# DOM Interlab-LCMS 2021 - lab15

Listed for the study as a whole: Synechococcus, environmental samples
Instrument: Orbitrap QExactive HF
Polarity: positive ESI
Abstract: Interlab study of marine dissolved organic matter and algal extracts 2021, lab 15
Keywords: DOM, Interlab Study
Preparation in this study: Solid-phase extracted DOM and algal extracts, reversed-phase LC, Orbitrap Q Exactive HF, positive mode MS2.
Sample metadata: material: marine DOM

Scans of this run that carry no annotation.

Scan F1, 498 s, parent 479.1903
M/Z | I(rel)
:-: | :-:
113.060 | 4
119.086 | 4
123.081 | 5
133.065 | 5
135.081 | 5
161.096 | 4
173.096 | 4
175.075 | 4
187.112 | 4
201.091 | 6
215.107 | 5
237.127 | 4
303.339 | 12
429.312 | 5
447.126 | 4
447.174 | 4
447.322 | 5
479.189 | 100

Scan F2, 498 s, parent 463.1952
M/Z | I(rel)
:-: | :-:
83.050 | 6
95.050 | 6
119.086 | 8
161.096 | 7
163.075 | 6
182.117 | 6
219.102 | 6
297.113 | 7
297.147 | 6
303.342 | 8
315.122 | 6
419.168 | 8
431.134 | 11
431.175 | 7
445.148 | 13
445.187 | 7
445.308 | 15
463.195 | 100

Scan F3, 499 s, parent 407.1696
M/Z | I(rel)
:-: | :-:
143.118 | 7
201.091 | 5
213.091 | 5
227.107 | 5
241.086 | 5
241.123 | 5
269.117 | 5
273.112 | 5
287.128 | 5
301.108 | 5
301.144 | 5
303.328 | 5
329.136 | 7
347.149 | 5
375.142 | 8
389.160 | 8
389.280 | 11
407.169 | 100

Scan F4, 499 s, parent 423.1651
M/Z | I(rel)
:-: | :-:
123.081 | 5
171.080 | 5
173.096 | 5
177.091 | 5
189.091 | 5
215.106 | 4
218.249 | 5
218.262 | 5
243.102 | 5
285.111 | 6
303.331 | 9
317.137 | 5
317.155 | 5
331.116 | 5
363.161 | 5
377.176 | 5
391.137 | 6
423.162 | 100

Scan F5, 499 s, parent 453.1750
M/Z | I(rel)
:-: | :-:
83.050 | 8
199.112 | 7
211.112 | 7
220.891 | 12
225.092 | 7
227.107 | 10
275.106 | 7
277.123 | 8
303.342 | 15
315.121 | 7
319.134 | 7
347.166 | 7
361.144 | 8
379.155 | 8
393.133 | 7
407.185 | 7
409.146 | 8
453.174 | 100

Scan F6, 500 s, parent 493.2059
M/Z | I(rel)
:-: | :-:
83.050 | 6
131.086 | 6
135.081 | 8
145.102 | 7
149.060 | 6
177.091 | 9
193.087 | 6
201.091 | 7
213.126 | 5
265.122 | 6
303.327 | 11
303.348 | 12
401.124 | 6
431.167 | 9
449.179 | 7
461.145 | 8
461.190 | 6
493.206 | 100

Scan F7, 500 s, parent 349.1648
M/Z | I(rel)
:-: | :-:
201.091 | 11
229.086 | 11
229.123 | 9
243.102 | 13
243.138 | 9
257.081 | 9
257.117 | 9
271.096 | 12
271.133 | 12
289.106 | 19
289.123 | 9
289.143 | 14
303.121 | 13
303.159 | 10
303.335 | 9
331.114 | 10
331.152 | 15
349.161 | 100

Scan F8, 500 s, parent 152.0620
M/Z | I(rel)
:-: | :-:
60.033 | 1
82.074 | 2
106.074 | 2
109.065 | 2
110.061 | 2
124.076 | 2
124.084 | 3
124.112 | 2
137.084 | 4
152.062 | 100

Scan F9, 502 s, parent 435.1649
M/Z | I(rel)
:-: | :-:
135.081 | 3
203.107 | 3
215.107 | 3
243.102 | 3
251.107 | 4
271.097 | 3
281.118 | 3
283.133 | 3
297.112 | 3
329.137 | 3
343.117 | 3
357.133 | 4
375.144 | 3
391.172 | 3
403.140 | 5
417.154 | 5
417.194 | 3
435.163 | 100

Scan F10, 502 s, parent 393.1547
M/Z | I(rel)
:-: | :-:
173.097 | 4
213.091 | 6
219.132 | 5
227.107 | 6
241.122 | 4
245.118 | 4
255.102 | 4
269.117 | 5
273.112 | 5
287.128 | 6
315.123 | 6
319.132 | 4
333.129 | 8
333.150 | 5
347.149 | 5
361.129 | 5
375.145 | 7
393.153 | 100

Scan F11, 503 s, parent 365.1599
M/Z | I(rel)
:-: | :-:
173.097 | 11
203.107 | 9
227.106 | 10
231.102 | 13
241.123 | 10
245.118 | 9
277.123 | 9
287.128 | 12
291.122 | 9
303.339 | 12
305.102 | 8
305.118 | 11
305.138 | 15
305.156 | 11
319.172 | 11
337.145 | 8
347.149 | 8
365.156 | 100

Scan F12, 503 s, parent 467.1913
M/Z | I(rel)
:-: | :-:
81.034 | 15
107.086 | 8
141.055 | 17
161.096 | 10
185.096 | 12
218.958 | 15
229.122 | 9
265.122 | 9
271.097 | 8
287.129 | 9
291.138 | 8
297.150 | 8
303.335 | 13
407.187 | 9
435.180 | 9
449.016 | 13
449.194 | 15
467.190 | 100

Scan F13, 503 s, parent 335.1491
M/Z | I(rel)
:-: | :-:
173.096 | 8
201.091 | 8
215.107 | 8
229.086 | 9
229.122 | 9
243.102 | 8
247.097 | 7
247.132 | 7
257.117 | 11
275.091 | 10
275.107 | 8
275.128 | 13
289.123 | 7
289.143 | 10
303.119 | 8
307.134 | 8
317.136 | 11
335.148 | 100

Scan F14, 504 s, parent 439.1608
M/Z | I(rel)
:-: | :-:
135.081 | 10
159.081 | 8
177.091 | 11
201.091 | 8
213.091 | 10
225.091 | 10
227.106 | 10
241.121 | 9
247.112 | 8
291.138 | 8
303.331 | 9
319.134 | 8
365.139 | 8
379.155 | 14
379.193 | 9
393.209 | 9
411.179 | 9
439.154 | 100

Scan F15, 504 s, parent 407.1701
M/Z | I(rel)
:-: | :-:
201.091 | 5
218.989 | 5
229.122 | 5
269.118 | 6
273.112 | 6
283.133 | 5
287.128 | 5
297.112 | 6
301.107 | 7
301.143 | 5
303.348 | 5
315.123 | 7
333.133 | 5
347.112 | 5
347.148 | 6
389.159 | 9
389.279 | 10
407.169 | 100

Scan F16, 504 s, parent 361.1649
M/Z | I(rel)
:-: | :-:
213.091 | 8
227.107 | 9
241.086 | 9
241.122 | 9
255.101 | 11
255.138 | 8
269.117 | 10
273.112 | 11
283.133 | 10
287.127 | 7
297.148 | 7
301.105 | 13
301.142 | 13
315.121 | 8
315.158 | 10
329.100 | 8
343.153 | 14
361.164 | 100

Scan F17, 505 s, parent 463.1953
M/Z | I(rel)
:-: | :-:
173.096 | 6
187.076 | 5
213.091 | 5
217.830 | 11
217.843 | 6
269.117 | 6
281.118 | 7
297.112 | 6
303.331 | 13
325.107 | 6
338.256 | 7
403.139 | 8
403.175 | 6
431.133 | 6
431.177 | 5
445.148 | 5
445.187 | 7
463.195 | 100

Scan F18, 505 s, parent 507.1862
M/Z | I(rel)
:-: | :-:
135.081 | 4
139.076 | 3
153.055 | 4
159.081 | 3
173.097 | 4
177.091 | 3
239.107 | 5
269.117 | 3
283.096 | 3
303.342 | 3
445.185 | 3
447.127 | 3
447.169 | 4
463.194 | 5
475.162 | 8
489.137 | 3
489.177 | 3
507.184 | 100

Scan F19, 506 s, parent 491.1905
M/Z | I(rel)
:-: | :-:
83.050 | 4
163.075 | 3
191.071 | 3
209.096 | 3
215.107 | 4
219.102 | 3
241.123 | 3
303.329 | 7
367.154 | 4
381.136 | 3
413.160 | 4
445.184 | 3
447.163 | 4
459.127 | 4
459.167 | 5
473.182 | 5
473.217 | 5
491.190 | 100

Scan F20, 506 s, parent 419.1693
M/Z | I(rel)
:-: | :-:
217.913 | 6
239.107 | 5
253.122 | 4
255.102 | 4
281.117 | 5
295.133 | 4
299.128 | 6
303.347 | 4
313.107 | 4
313.143 | 6
327.123 | 4
341.137 | 6
359.110 | 5
359.146 | 8
373.165 | 4
387.146 | 5
401.159 | 8
419.169 | 100

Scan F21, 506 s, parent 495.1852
M/Z | I(rel)
:-: | :-:
107.086 | 5
145.065 | 4
145.101 | 4
147.081 | 5
153.054 | 4
161.096 | 4
177.091 | 5
201.091 | 4
215.107 | 5
239.107 | 5
249.128 | 4
303.326 | 6
303.348 | 9
353.137 | 5
399.146 | 4
433.183 | 4
477.176 | 7
495.183 | 100

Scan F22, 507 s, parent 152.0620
M/Z | I(rel)
:-: | :-:
53.983 | 1
54.084 | 1
79.055 | 2
89.119 | 2
93.070 | 2
110.105 | 2
124.076 | 3
124.084 | 2
124.113 | 2
152.062 | 100

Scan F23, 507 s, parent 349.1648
M/Z | I(rel)
:-: | :-:
201.091 | 13
215.107 | 11
229.086 | 14
229.122 | 12
243.102 | 16
257.081 | 11
261.112 | 11
271.133 | 13
289.106 | 19
289.122 | 12
289.143 | 15
303.120 | 14
303.159 | 13
317.098 | 12
321.150 | 11
331.117 | 12
331.150 | 13
349.160 | 100

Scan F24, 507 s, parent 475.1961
M/Z | I(rel)
:-: | :-:
147.081 | 5
157.101 | 5
213.091 | 5
267.102 | 5
267.138 | 5
303.340 | 5
369.170 | 6
397.164 | 7
415.140 | 8
415.175 | 7
429.190 | 6
431.205 | 6
443.135 | 7
443.171 | 6
457.148 | 8
457.185 | 12
457.221 | 6
475.195 | 100

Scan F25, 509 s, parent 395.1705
M/Z | I(rel)
:-: | :-:
201.091 | 14
211.112 | 13
225.091 | 12
227.107 | 12
229.086 | 13
229.122 | 14
257.117 | 13
303.346 | 12
307.133 | 17
321.149 | 15
331.131 | 13
335.111 | 12
335.132 | 24
335.167 | 19
349.144 | 15
349.182 | 19
363.156 | 21
395.168 | 100

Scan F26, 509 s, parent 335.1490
M/Z | I(rel)
:-: | :-:
201.091 | 7
215.107 | 11
229.086 | 8
229.122 | 9
243.102 | 8
257.080 | 6
257.117 | 7
261.112 | 8
275.091 | 12
275.107 | 7
275.127 | 13
275.143 | 8
289.107 | 6
289.143 | 9
303.123 | 6
307.135 | 7
317.136 | 11
335.148 | 100

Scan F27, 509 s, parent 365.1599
M/Z | I(rel)
:-: | :-:
213.091 | 9
217.086 | 9
231.102 | 10
245.117 | 12
259.133 | 10
277.122 | 11
287.128 | 15
291.122 | 9
291.138 | 10
305.118 | 14
305.138 | 13
305.156 | 14
319.133 | 10
319.170 | 9
333.133 | 9
337.144 | 9
347.144 | 9
365.158 | 100

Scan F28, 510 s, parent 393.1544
M/Z | I(rel)
:-: | :-:
175.075 | 4
187.112 | 4
211.075 | 4
227.107 | 7
245.118 | 5
255.101 | 4
259.133 | 4
269.117 | 5
273.111 | 6
287.091 | 4
301.107 | 4
315.122 | 5
315.158 | 4
333.133 | 6
361.127 | 6
375.142 | 5
375.181 | 4
393.152 | 100

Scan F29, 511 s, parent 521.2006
M/Z | I(rel)
:-: | :-:
93.071 | 4
95.050 | 5
109.065 | 5
123.081 | 5
163.075 | 5
163.112 | 5
167.071 | 5
201.091 | 5
211.076 | 4
225.092 | 5
231.102 | 5
303.338 | 7
369.134 | 4
393.098 | 5
489.177 | 7
503.190 | 7
503.235 | 5
521.200 | 100

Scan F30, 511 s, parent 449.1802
M/Z | I(rel)
:-: | :-:
175.075 | 4
185.096 | 4
199.112 | 3
201.091 | 4
229.086 | 3
239.107 | 3
243.101 | 4
255.101 | 4
265.122 | 4
269.117 | 4
297.111 | 4
301.144 | 3
303.334 | 8
329.136 | 3
389.120 | 3
417.157 | 5
431.170 | 7
449.178 | 100

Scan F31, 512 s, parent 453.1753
M/Z | I(rel)
:-: | :-:
107.086 | 8
173.096 | 8
209.133 | 8
213.091 | 8
222.063 | 8
251.143 | 7
277.122 | 11
283.097 | 8
297.113 | 8
303.338 | 14
315.123 | 9
339.160 | 8
365.138 | 11
393.171 | 7
407.185 | 12
435.179 | 12
435.253 | 7
453.174 | 100

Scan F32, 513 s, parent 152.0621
M/Z | I(rel)
:-: | :-:
57.004 | 1
59.077 | 1
67.055 | 1
96.045 | 2
96.082 | 1
110.060 | 2
124.076 | 3
124.084 | 3
124.112 | 2
152.062 | 100

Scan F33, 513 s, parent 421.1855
M/Z | I(rel)
:-: | :-:
201.091 | 7
211.112 | 7
218.142 | 15
255.102 | 7
269.117 | 7
283.133 | 8
297.113 | 7
301.107 | 7
303.331 | 12
315.122 | 7
343.117 | 7
343.155 | 7
361.127 | 7
389.122 | 9
389.163 | 9
403.138 | 7
403.176 | 8
421.185 | 100

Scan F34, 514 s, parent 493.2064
M/Z | I(rel)
:-: | :-:
163.076 | 8
165.092 | 8
175.075 | 7
201.091 | 7
213.091 | 6
229.086 | 9
237.128 | 6
281.117 | 8
285.111 | 6
291.102 | 6
303.339 | 11
311.093 | 7
431.166 | 6
449.180 | 7
449.212 | 6
475.157 | 6
475.193 | 9
493.204 | 100

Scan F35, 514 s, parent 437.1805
M/Z | I(rel)
:-: | :-:
149.096 | 6
163.076 | 5
175.076 | 5
197.097 | 5
201.091 | 6
211.113 | 6
213.091 | 6
218.943 | 11
237.127 | 5
239.107 | 6
271.096 | 5
285.112 | 7
303.340 | 14
327.122 | 5
377.120 | 5
391.190 | 7
419.171 | 7
437.179 | 100

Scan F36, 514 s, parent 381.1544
M/Z | I(rel)
:-: | :-:
173.096 | 11
215.107 | 12
218.847 | 14
265.123 | 14
279.138 | 11
289.122 | 11
293.117 | 11
293.153 | 16
303.347 | 12
307.133 | 12
321.112 | 14
321.152 | 23
335.129 | 17
335.166 | 16
353.138 | 11
353.175 | 11
363.162 | 15
381.152 | 100

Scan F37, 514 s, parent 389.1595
M/Z | I(rel)
:-: | :-:
227.107 | 6
241.086 | 5
241.122 | 6
255.101 | 5
269.117 | 9
283.096 | 5
283.133 | 7
297.112 | 7
301.142 | 5
311.128 | 7
315.120 | 6
329.101 | 7
329.137 | 12
343.152 | 10
357.130 | 6
371.147 | 8
371.184 | 6
389.158 | 100

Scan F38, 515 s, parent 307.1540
M/Z | I(rel)
:-: | :-:
173.096 | 5
187.076 | 5
187.112 | 5
201.091 | 5
215.107 | 5
219.102 | 5
229.122 | 5
233.081 | 4
233.117 | 5
247.096 | 10
247.112 | 6
247.133 | 6
261.128 | 5
261.148 | 5
279.102 | 5
279.138 | 7
289.143 | 5
307.152 | 100

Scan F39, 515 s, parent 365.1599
M/Z | I(rel)
:-: | :-:
199.112 | 8
231.102 | 9
241.122 | 8
245.117 | 9
259.133 | 9
273.112 | 8
277.124 | 9
287.128 | 10
291.138 | 9
303.346 | 9
305.118 | 8
305.138 | 12
305.157 | 11
319.170 | 8
337.145 | 9
337.180 | 9
347.145 | 10
365.159 | 100

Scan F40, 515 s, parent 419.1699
M/Z | I(rel)
:-: | :-:
225.091 | 4
239.107 | 5
255.102 | 4
281.117 | 6
285.113 | 4
285.149 | 4
299.128 | 4
303.334 | 5
313.142 | 5
327.123 | 4
327.160 | 4
341.137 | 7
359.112 | 4
359.147 | 8
401.122 | 4
401.159 | 8
401.195 | 5
419.169 | 100

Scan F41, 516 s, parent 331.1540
M/Z | I(rel)
:-: | :-:
211.112 | 10
215.107 | 7
225.091 | 8
225.128 | 9
239.107 | 7
243.102 | 9
243.138 | 9
253.122 | 9
257.117 | 10
271.097 | 15
271.133 | 16
271.169 | 6
285.112 | 10
285.148 | 12
299.127 | 8
313.143 | 12
313.179 | 6
331.153 | 100

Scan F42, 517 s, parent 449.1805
M/Z | I(rel)
:-: | :-:
84.082 | 3
143.118 | 7
173.129 | 6
209.096 | 3
245.130 | 4
255.138 | 3
257.118 | 4
269.118 | 4
283.133 | 4
297.149 | 4
303.327 | 4
303.348 | 5
357.134 | 5
371.149 | 4
389.122 | 4
417.116 | 5
431.172 | 6
449.179 | 100

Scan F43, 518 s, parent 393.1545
M/Z | I(rel)
:-: | :-:
175.075 | 4
199.112 | 4
213.091 | 4
239.107 | 4
241.086 | 4
245.117 | 5
255.102 | 6
259.096 | 5
269.117 | 5
273.112 | 6
287.128 | 7
301.107 | 5
315.122 | 7
315.159 | 4
333.133 | 6
361.123 | 6
375.143 | 5
393.152 | 100

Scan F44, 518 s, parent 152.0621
M/Z | I(rel)
:-: | :-:
55.983 | 1
62.040 | 1
75.079 | 1
81.071 | 2
96.045 | 2
101.875 | 1
109.065 | 3
124.022 | 1
124.076 | 3
124.084 | 3
134.060 | 2
134.105 | 2
152.062 | 100

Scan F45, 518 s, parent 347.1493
M/Z | I(rel)
:-: | :-:
199.112 | 7
213.091 | 8
227.107 | 10
241.086 | 7
241.123 | 9
255.102 | 8
255.138 | 7
259.133 | 7
269.117 | 10
273.113 | 8
273.147 | 7
287.091 | 10
287.127 | 15
301.143 | 12
315.118 | 7
329.137 | 10
329.174 | 7
347.147 | 100

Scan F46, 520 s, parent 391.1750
M/Z | I(rel)
:-: | :-:
198.185 | 12
227.107 | 6
257.118 | 7
271.097 | 8
271.133 | 9
285.149 | 6
299.128 | 7
313.142 | 7
317.138 | 7
327.159 | 6
331.116 | 10
331.152 | 11
345.168 | 6
359.109 | 7
359.149 | 7
373.126 | 8
373.162 | 10
391.174 | 100

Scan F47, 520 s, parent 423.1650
M/Z | I(rel)
:-: | :-:
93.071 | 4
135.081 | 4
157.101 | 4
175.112 | 4
185.096 | 4
191.070 | 4
217.087 | 4
225.091 | 4
229.086 | 4
239.107 | 4
243.102 | 5
257.118 | 5
259.096 | 4
285.112 | 4
335.129 | 4
349.145 | 4
391.138 | 6
423.163 | 100

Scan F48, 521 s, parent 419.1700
M/Z | I(rel)
:-: | :-:
114.092 | 4
145.134 | 6
173.096 | 3
225.091 | 3
239.107 | 4
281.117 | 4
285.111 | 5
295.133 | 4
313.142 | 4
327.123 | 3
341.137 | 5
345.134 | 4
355.153 | 4
359.147 | 5
373.161 | 4
387.144 | 4
401.160 | 6
419.168 | 100

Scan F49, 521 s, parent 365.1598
M/Z | I(rel)
:-: | :-:
173.097 | 6
213.091 | 6
218.145 | 6
227.107 | 7
231.102 | 6
245.118 | 7
273.112 | 6
277.123 | 7
287.128 | 7
291.139 | 8
305.117 | 10
305.138 | 7
305.156 | 9
319.154 | 7
319.173 | 6
337.145 | 6
347.149 | 6
365.158 | 100

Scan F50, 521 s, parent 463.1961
M/Z | I(rel)
:-: | :-:
109.065 | 5
173.097 | 5
175.075 | 5
189.092 | 5
219.803 | 6
225.092 | 5
227.107 | 5
265.122 | 5
269.118 | 5
325.144 | 5
339.123 | 5
371.109 | 5
403.177 | 6
413.159 | 5
419.169 | 6
431.133 | 6
445.185 | 7
463.194 | 100

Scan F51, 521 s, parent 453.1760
M/Z | I(rel)
:-: | :-:
95.050 | 9
109.065 | 10
109.101 | 8
123.080 | 9
163.075 | 9
175.075 | 8
189.091 | 10
227.106 | 10
287.127 | 8
295.133 | 8
303.342 | 15
305.152 | 11
333.113 | 11
333.148 | 8
347.128 | 13
407.186 | 9
425.196 | 8
453.171 | 100

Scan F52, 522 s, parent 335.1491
M/Z | I(rel)
:-: | :-:
173.096 | 7
187.112 | 8
201.091 | 10
215.107 | 10
229.086 | 7
229.123 | 9
243.102 | 8
257.118 | 10
261.112 | 10
275.091 | 10
275.107 | 9
275.127 | 17
275.143 | 7
289.143 | 10
303.123 | 7
307.134 | 9
317.136 | 13
335.148 | 100

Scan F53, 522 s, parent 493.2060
M/Z | I(rel)
:-: | :-:
83.050 | 5
93.070 | 6
121.065 | 6
133.101 | 6
173.096 | 7
199.111 | 6
217.086 | 5
227.106 | 5
231.102 | 6
255.101 | 6
257.117 | 6
285.112 | 8
303.329 | 9
449.174 | 6
461.145 | 10
475.158 | 5
475.196 | 9
493.204 | 100

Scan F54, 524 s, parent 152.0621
M/Z | I(rel)
:-: | :-:
57.942 | 1
70.928 | 1
85.060 | 2
96.090 | 2
109.065 | 2
115.947 | 2
124.022 | 2
124.076 | 3
124.084 | 3
134.104 | 2
145.043 | 2
152.062 | 100

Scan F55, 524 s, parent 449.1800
M/Z | I(rel)
:-: | :-:
83.050 | 3
109.065 | 3
167.070 | 3
218.961 | 7
223.112 | 3
241.086 | 4
269.117 | 3
283.133 | 4
303.328 | 5
303.349 | 4
329.138 | 3
357.133 | 3
371.149 | 3
389.160 | 4
399.145 | 3
417.155 | 5
431.170 | 6
449.179 | 100

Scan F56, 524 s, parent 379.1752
M/Z | I(rel)
:-: | :-:
135.081 | 10
173.097 | 10
203.107 | 10
213.092 | 10
217.086 | 10
227.107 | 14
231.102 | 10
241.122 | 13
259.096 | 9
287.128 | 9
291.139 | 11
301.106 | 10
303.340 | 11
319.117 | 12
319.133 | 16
333.149 | 9
361.161 | 13
379.174 | 100

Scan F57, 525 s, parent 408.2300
M/Z | I(rel)
:-: | :-:
109.065 | 63
119.086 | 64
121.101 | 70
145.101 | 62
173.096 | 93
217.086 | 63
243.102 | 86
261.128 | 67
271.096 | 80
289.122 | 65
303.122 | 66
303.138 | 64
303.331 | 100
321.149 | 78
349.143 | 74
349.180 | 71
363.160 | 77
391.178 | 71

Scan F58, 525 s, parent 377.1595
M/Z | I(rel)
:-: | :-:
157.101 | 5
197.096 | 5
211.112 | 5
225.091 | 5
239.106 | 5
243.102 | 7
257.081 | 7
257.117 | 8
271.096 | 5
271.134 | 5
285.112 | 7
299.127 | 10
303.342 | 7
317.135 | 11
331.150 | 7
345.130 | 5
359.147 | 9
377.158 | 100

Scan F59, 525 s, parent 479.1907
M/Z | I(rel)
:-: | :-:
95.050 | 4
99.045 | 4
159.080 | 4
161.097 | 3
163.075 | 3
173.096 | 4
227.106 | 4
233.081 | 3
243.102 | 4
251.142 | 3
255.102 | 3
265.123 | 4
303.335 | 6
311.129 | 3
341.139 | 4
447.163 | 5
461.181 | 7
479.189 | 100

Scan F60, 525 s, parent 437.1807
M/Z | I(rel)
:-: | :-:
159.081 | 5
161.128 | 7
175.075 | 4
201.091 | 5
203.106 | 5
215.106 | 5
218.822 | 10
253.122 | 5
271.132 | 5
285.112 | 5
299.127 | 9
303.331 | 10
303.352 | 5
345.132 | 5
359.148 | 5
391.192 | 5
419.172 | 7
437.178 | 100

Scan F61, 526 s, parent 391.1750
M/Z | I(rel)
:-: | :-:
211.111 | 7
243.102 | 6
257.118 | 6
267.138 | 6
271.097 | 7
271.133 | 6
285.112 | 9
285.148 | 6
299.128 | 8
313.143 | 8
331.154 | 9
345.130 | 8
345.167 | 7
359.111 | 10
359.147 | 8
373.125 | 7
373.163 | 11
391.174 | 100

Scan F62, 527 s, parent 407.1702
M/Z | I(rel)
:-: | :-:
173.096 | 5
175.075 | 5
187.075 | 5
213.091 | 5
227.107 | 6
229.123 | 5
241.086 | 5
259.096 | 5
287.091 | 5
303.342 | 9
315.122 | 6
329.138 | 5
347.149 | 7
357.133 | 6
361.165 | 5
375.144 | 6
389.160 | 7
407.168 | 100

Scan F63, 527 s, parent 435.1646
M/Z | I(rel)
:-: | :-:
135.081 | 4
187.076 | 3
215.107 | 4
227.106 | 3
257.117 | 4
265.123 | 3
269.117 | 4
273.112 | 3
297.149 | 4
303.327 | 3
303.348 | 4
315.123 | 3
343.118 | 3
391.172 | 3
403.140 | 5
417.154 | 4
417.192 | 3
435.163 | 100

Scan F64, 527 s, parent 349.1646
M/Z | I(rel)
:-: | :-:
201.091 | 10
215.107 | 7
229.087 | 10
229.123 | 9
243.102 | 9
243.138 | 10
257.117 | 9
261.112 | 8
271.097 | 9
271.132 | 9
275.128 | 7
289.107 | 15
289.123 | 8
289.143 | 10
303.159 | 10
331.118 | 10
331.152 | 12
349.162 | 100

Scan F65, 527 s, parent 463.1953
M/Z | I(rel)
:-: | :-:
219.794 | 4
231.065 | 4
241.086 | 4
251.107 | 4
263.106 | 4
281.117 | 4
283.134 | 4
303.328 | 4
303.348 | 5
325.143 | 4
343.118 | 4
357.134 | 4
357.170 | 7
403.175 | 5
431.134 | 5
431.173 | 4
445.187 | 6
463.194 | 100

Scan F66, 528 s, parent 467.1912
M/Z | I(rel)
:-: | :-:
81.071 | 12
93.070 | 10
105.070 | 8
119.086 | 9
131.086 | 8
133.101 | 8
135.081 | 8
145.101 | 11
159.117 | 9
175.075 | 8
187.112 | 8
225.091 | 7
251.107 | 8
273.185 | 9
303.335 | 10
421.199 | 9
449.194 | 9
467.189 | 100

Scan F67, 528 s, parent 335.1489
M/Z | I(rel)
:-: | :-:
173.096 | 7
187.112 | 8
201.091 | 8
215.107 | 10
229.086 | 7
229.122 | 8
243.102 | 8
257.081 | 7
257.118 | 9
261.112 | 7
275.091 | 11
275.107 | 8
275.128 | 14
289.143 | 10
303.120 | 7
307.135 | 8
317.138 | 9
335.148 | 100

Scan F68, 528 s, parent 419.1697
M/Z | I(rel)
:-: | :-:
211.112 | 3
219.132 | 4
227.107 | 3
239.107 | 5
241.122 | 4
253.122 | 5
267.102 | 4
281.117 | 6
285.112 | 4
299.128 | 5
313.142 | 6
341.138 | 4
359.146 | 6
373.165 | 3
387.143 | 4
401.159 | 7
401.196 | 4
419.168 | 100

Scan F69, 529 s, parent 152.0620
M/Z | I(rel)
:-: | :-:
51.080 | 1
52.032 | 1
77.934 | 1
77.987 | 1
95.086 | 2
98.908 | 1
106.074 | 3
124.022 | 2
124.076 | 2
124.084 | 3
124.112 | 2
152.062 | 100

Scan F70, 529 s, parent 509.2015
M/Z | I(rel)
:-: | :-:
95.050 | 5
95.086 | 5
121.065 | 6
145.101 | 5
153.054 | 5
159.081 | 6
161.060 | 6
163.112 | 5
165.091 | 7
215.107 | 10
220.256 | 13
299.128 | 5
303.332 | 10
311.092 | 6
389.173 | 5
477.171 | 6
491.195 | 5
509.200 | 100

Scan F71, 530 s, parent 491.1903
M/Z | I(rel)
:-: | :-:
149.096 | 5
151.076 | 3
163.075 | 4
173.096 | 5
175.075 | 4
211.112 | 3
231.102 | 4
251.106 | 3
303.331 | 3
431.134 | 5
431.171 | 4
447.201 | 4
459.165 | 6
459.201 | 3
473.181 | 5
473.219 | 4
473.307 | 3
491.189 | 100

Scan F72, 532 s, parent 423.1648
M/Z | I(rel)
:-: | :-:
163.076 | 4
185.096 | 4
187.076 | 4
187.112 | 4
189.091 | 5
191.107 | 4
218.036 | 6
225.091 | 4
257.117 | 5
267.102 | 4
285.112 | 4
303.138 | 4
303.328 | 6
317.118 | 4
363.122 | 5
363.160 | 6
391.137 | 7
423.163 | 100

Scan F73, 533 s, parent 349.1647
M/Z | I(rel)
:-: | :-:
173.096 | 5
201.091 | 7
215.107 | 6
229.086 | 7
229.123 | 7
243.102 | 7
243.139 | 6
257.116 | 6
271.096 | 7
271.132 | 7
289.106 | 11
289.122 | 6
289.142 | 9
303.121 | 6
303.158 | 6
317.101 | 6
331.151 | 7
349.162 | 100

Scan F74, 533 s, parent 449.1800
M/Z | I(rel)
:-: | :-:
107.086 | 4
159.117 | 3
161.096 | 3
225.128 | 3
227.107 | 4
237.128 | 3
239.108 | 3
251.107 | 3
269.117 | 5
297.112 | 3
303.346 | 6
357.133 | 3
371.149 | 4
389.158 | 3
405.187 | 3
417.156 | 6
431.170 | 6
449.178 | 100
